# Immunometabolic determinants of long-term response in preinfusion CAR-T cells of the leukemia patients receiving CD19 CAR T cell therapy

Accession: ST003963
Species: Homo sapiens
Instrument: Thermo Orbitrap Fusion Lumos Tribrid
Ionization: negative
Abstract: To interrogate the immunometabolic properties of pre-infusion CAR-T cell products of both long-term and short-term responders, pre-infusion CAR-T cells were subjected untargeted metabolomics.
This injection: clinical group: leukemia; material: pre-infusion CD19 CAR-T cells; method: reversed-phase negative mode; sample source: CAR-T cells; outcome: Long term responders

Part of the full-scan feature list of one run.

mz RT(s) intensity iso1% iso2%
428.9811 512 8.9e4 - -
366.9838 512 8.5e4 - -
852.5766 512 7.9e4 - -
551.0342 513 3.2e5 - -
505.0120 513 2.9e5 - -
515.0155 513 2.6e5 - -
549.0182 513 2.4e5 - -
535.0222 513 2.2e5 - -
523.0026 513 2.2e5 - -
581.0248 513 2.0e5 - -
565.0498 513 2.0e5 - -
495.0287 513 1.9e5 - -
545.0254 513 1.9e5 - -
561.0183 513 1.8e5 - -
539.0158 513 1.6e5 - -
609.0186 513 1.5e5 - -
553.0314 513 1.5e5 - -
593.0252 513 1.5e5 - -
577.0124 513 1.4e5 - -
629.0255 513 1.4e5 - -
621.0189 513 1.3e5 - -
679.0232 513 1.2e5 - -
639.0297 513 1.1e5 - -
575.0346 513 1.1e5 - -
591.0084 513 1.1e5 - -
806.5849 513 8.6e4 - -
605.0457 513 8.5e4 - -
353.0238 513 7.2e4 - -
524.2797 513 2.6e5 - -
524.9999 513 1.8e5 - -
599.0148 513 1.3e5 - -
489.0373 514 1.3e5 - -
705.0376 514 1.1e5 - -
507.0090 515 2.2e5 - -
201.0718 515 2.0e5 - -
521.0062 515 2.0e5 - -
543.0282 515 2.0e5 - -
533.0062 515 2.0e5 - -
561.0377 515 1.9e5 - -
547.0594 515 1.8e5 - -
557.0251 515 1.5e5 - -
505.0314 515 1.4e5 - -
579.0084 515 1.4e5 - -
559.0021 515 1.3e5 - -
651.0285 515 1.3e5 - -
506.9896 515 1.2e5 - -
550.9964 515 1.1e5 - -
575.0546 515 1.1e5 - -
529.0685 515 1.1e5 - -
542.9901 515 1.1e5 - -
540.9930 515 8.7e4 - -
268.9858 515 8.5e4 - -
513.0187 515 2.5e5 - -
487.0025 515 2.1e5 - -
547.0027 515 2.0e5 - -
559.0220 515 1.9e5 - -
541.0126 515 1.9e5 - -
434.9898 515 1.8e5 - -
527.0354 515 1.6e5 - -
549.0383 515 1.5e5 - -
422.9901 515 1.5e5 - -
617.0254 515 1.5e5 - -
229.1810 515 1.3e5 - -
661.0327 515 1.3e5 - -
665.0440 515 1.3e5 - -
536.9994 515 1.1e5 - -
528.9929 515 1.1e5 - -
274.9952 515 1.1e5 - -
597.0569 515 1.0e5 - -
595.0020 515 1.0e5 - -
508.9870 515 8.8e4 - -
194.9892 515 8.0e4 - -
134.8949 515 7.1e4 - -
573.0382 516 1.3e5 - -
591.0286 516 1.2e5 - -
587.0353 516 1.2e5 - -
273.0174 516 9.4e4 - -
490.9960 516 1.9e5 - -
605.0250 516 1.3e5 - -
731.0366 516 9.5e4 - -
188.9980 516 8.8e4 - -
277.1452 517 1.5e5 - -
647.0532 517 1.3e5 - -
649.0335 517 1.2e5 - -
607.0422 517 9.8e4 - -
567.0287 517 1.9e5 - -
603.0287 517 1.3e5 - -
583.0210 517 1.1e5 - -
262.9955 517 9.9e4 - -
260.9974 517 8.7e4 - -
637.0329 517 8.2e4 - -
493.0121 518 2.7e5 - -
569.0245 518 2.3e5 - -
500.9997 518 2.1e5 - -
507.0279 518 1.9e5 - -
499.0030 518 1.9e5 - -
601.0312 518 1.8e5 - -
575.0155 518 1.8e5 - -
192.9297 518 1.7e5 - -
543.0090 518 1.7e5 - -
